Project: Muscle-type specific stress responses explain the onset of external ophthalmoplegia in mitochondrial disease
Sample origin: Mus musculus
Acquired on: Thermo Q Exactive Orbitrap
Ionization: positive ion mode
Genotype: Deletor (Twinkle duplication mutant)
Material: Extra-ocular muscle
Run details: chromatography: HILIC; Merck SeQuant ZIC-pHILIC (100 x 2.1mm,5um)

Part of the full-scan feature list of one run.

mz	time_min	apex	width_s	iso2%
246.219	3.84	1.6e5	7	-
72.044	3.84	1.1e5	26	-
62.060	3.86	1.5e5	13	-
154.050	3.86	1.0e5	28	-
204.187	3.88	3.3e5	5	-
203.178	3.88	1.6e5	22	-
118.123	3.88	1.0e5	21	-
139.112	3.88	9.5e4	14	-
106.029	3.90	1.0e5	34	-
245.099	3.92	3.4e5	43	-
149.100	3.92	1.3e5	27	-
204.186	3.96	3.0e5	8	-
274.191	3.96	1.6e5	28	-
199.133	3.96	9.6e4	12	-
246.219	3.98	1.9e5	13	-
249.063	4.02	2.3e5	19	-
127.075	4.02	1.9e5	11	-
277.095	4.02	1.0e5	27	-
123.041	4.02	1.0e5	9	-
70.042	4.04	2.0e5	15	-
131.162	4.04	9.5e4	32	-
189.149	4.04	9.2e4	20	-
146.081	4.06	4.6e5	74	-
261.121	4.06	1.1e5	25	-
334.186	4.06	1.1e5	21	-
404.186	4.06	1.0e5	22	-
242.284	4.08	1.6e5	14	-
260.149	4.08	1.1e5	6	-
180.159	4.08	9.8e4	8	-
149.117	4.10	3.1e5	15	-
264.124	4.10	1.5e5	48	-
244.263	4.12	6.2e5	13	-
268.263	4.12	4.6e5	9	-
124.087	4.12	3.5e5	20	-
146.980	4.12	2.9e5	11	-
130.123	4.12	2.6e5	8	-
318.264	4.12	2.3e5	8	-
404.243	4.12	2.2e5	5	-
82.053	4.13	1.4e6	162	-
104.107	4.13	5.6e5	12	-
146.117	4.15	8.6e5	9	-
314.181	4.17	2.1e6	6	-
203.139	4.17	1.7e6	5	-
233.150	4.17	1.3e6	6	-
344.260	4.17	1.2e6	6	-
201.875	4.17	7.3e5	12	-
202.409	4.17	5.8e5	9	-
239.106	4.17	5.7e5	3	-
182.154	4.17	4.3e5	5	-
137.060	4.17	3.4e5	7	-
210.089	4.19	2.2e6	5	-
124.052	4.19	1.8e6	5	-
186.149	4.19	1.8e6	7	-
511.350	4.19	1.7e6	5	-
229.155	4.19	1.6e6	7	-
253.128	4.19	1.5e6	5	-
223.118	4.19	1.5e6	7	-
531.295	4.19	1.2e6	5	-
148.043	4.19	1.1e6	6	-
186.112	4.19	1.1e6	12	-
173.081	4.19	9.8e5	6	-
202.487	4.19	8.1e5	10	-
128.107	4.19	7.6e5	8	-
215.139	4.19	7.6e5	8	-
62.059	4.19	5.1e5	13	-
440.204	4.19	5.0e5	8	-
59.049	4.19	4.3e5	9	-
136.039	4.19	4.3e5	7	-
164.082	4.19	3.9e5	46	-
55.054	4.19	3.3e5	8	-
57.070	4.21	1.6e6	7	-
260.185	4.21	1.4e6	7	-
439.329	4.21	1.3e6	7	-
202.485	4.21	1.1e6	8	-
402.212	4.21	8.6e5	9	-
58.065	4.21	8.6e5	9	-
80.049	4.21	7.6e5	7	-
264.217	4.21	6.9e5	5	-
58.065	4.21	5.2e5	12	-
253.118	4.21	4.7e5	5	-
131.081	4.21	3.5e5	8	-
219.134	4.23	1.7e6	14	-
319.259	4.23	9.5e5	7	-
201.951	4.23	6.9e5	8	-
139.050	4.25	2.1e6	7	-
198.112	4.25	5.3e5	9	-
277.139	4.27	2.2e6	6	-
121.040	4.27	7.4e5	5	-
385.226	4.27	6.1e5	8	-
159.065	4.27	5.9e5	6	-
226.129	4.29	1.6e6	10	-
297.144	4.29	6.7e5	8	-
97.040	4.29	4.0e5	91	-
118.123	4.29	3.8e5	8	-
148.133	4.31	1.1e6	30	-
316.212	4.31	6.3e5	16	-
330.244	4.31	4.4e5	8	-
159.076	4.31	3.7e5	7	-
163.097	4.31	3.0e5	6	-
81.045	4.33	4.3e5	36	-
202.212	4.33	2.8e5	6	-
207.134	4.35	5.7e5	8	-
176.092	4.35	5.2e5	15	-
69.061	4.35	3.3e5	10	-
140.081	4.35	2.8e5	7	-
221.055	4.35	2.6e5	8	-
384.214	4.35	2.4e5	14	-
124.039	4.35	2.3e5	6	-
156.138	4.35	2.2e5	30	-
321.121	4.35	2.2e5	6	-
196.170	4.35	2.1e5	36	-
303.199	4.35	1.7e5	9	-
68.984	4.35	1.5e5	9	-
59.061	4.37	1.1e6	6	-
407.206	4.37	7.2e5	233	-
126.055	4.37	6.5e5	8	-
123.060	4.37	4.8e5	13	-
160.108	4.37	4.5e5	8	-
151.097	4.37	4.1e5	53	-
208.064	4.37	4.0e5	8	-
202.254	4.37	3.5e5	10	-
166.107	4.37	3.4e5	12	-
202.201	4.37	3.2e5	7	-
176.128	4.37	2.3e5	8	-
318.191	4.37	2.1e5	8	-
150.055	4.37	2.1e5	7	-
223.108	4.37	2.0e5	8	-
223.118	4.37	1.9e5	9	-
216.123	4.37	1.7e5	29	-
140.143	4.37	1.7e5	23	-
125.062	4.37	1.7e5	7	-
152.071	4.37	1.5e5	71	-
117.091	4.37	1.4e5	19	-
199.073	4.39	2.2e6	12	-
260.160	4.39	9.4e5	20	-
123.052	4.39	7.2e5	8	-
157.086	4.39	6.3e5	10	-
158.118	4.39	5.9e5	13	-
136.062	4.39	4.7e5	12	-
167.074	4.39	4.4e5	9	-
183.042	4.39	4.3e5	9	-
149.071	4.39	3.4e5	8	-
138.091	4.39	2.5e5	13	-
97.076	4.39	2.5e5	9	-
178.159	4.39	2.4e5	12	-
90.091	4.39	2.0e5	10	-
170.092	4.39	1.7e5	18	-
131.053	4.39	1.4e5	5	-
123.092	4.39	1.4e5	7	-
137.071	4.39	1.2e5	7	-
113.060	4.39	1.1e5	12	-
185.129	4.39	1.0e5	12	-
294.145	4.39	9.6e4	12	-
140.107	4.39	9.6e4	20	-
166.086	4.41	2.3e6	10	-
142.072	4.41	2.1e6	9	-
169.061	4.41	1.3e6	12	-
140.082	4.41	5.2e5	11	-
123.051	4.41	4.2e5	16	-
123.059	4.41	4.2e5	7	-
168.066	4.41	2.8e5	10	-
155.082	4.41	2.6e5	12	-
173.081	4.41	2.5e5	49	-
204.123	4.41	2.0e5	33	-
125.071	4.41	1.7e5	12	-
277.176	4.41	1.7e5	7	-
175.096	4.41	1.7e5	12	-
141.091	4.41	1.5e5	8	-
143.082	4.41	1.4e5	33	-
111.080	4.41	1.4e5	9	-
278.160	4.41	1.2e5	26	-
388.342	4.41	1.1e5	20	-
146.027	4.41	1.1e5	6	-
156.102	4.43	2.4e6	11	-
116.107	4.43	9.5e5	22	-
139.075	4.43	8.7e5	7	-
138.066	4.43	5.3e5	21	-
174.149	4.43	4.0e5	27	-
62.060	4.43	3.6e5	9	-
193.143	4.43	3.4e5	159	-
114.091	4.43	3.2e5	47	-
203.102	4.43	2.8e5	7	-
144.102	4.43	2.5e5	15	-
421.229	4.43	1.8e5	13	-
125.060	4.43	1.5e5	21	-
153.091	4.43	1.5e5	6	-
131.070	4.43	1.5e5	10	-
192.124	4.43	1.2e5	20	-
239.128	4.43	1.1e5	46	-
124.061	4.43	1.1e5	9	-
123.020	4.43	1.1e5	7	-
119.060	4.43	1.0e5	12	-
182.118	4.43	9.3e4	27	-
106.086	4.44	1.6e6	6	-
210.135	4.44	1.5e6	13	-
144.982	4.44	6.9e5	72	-
187.108	4.44	5.7e5	11	-
172.097	4.44	4.3e5	44	-
192.069	4.44	3.0e5	12	-
146.081	4.44	2.9e5	90	-
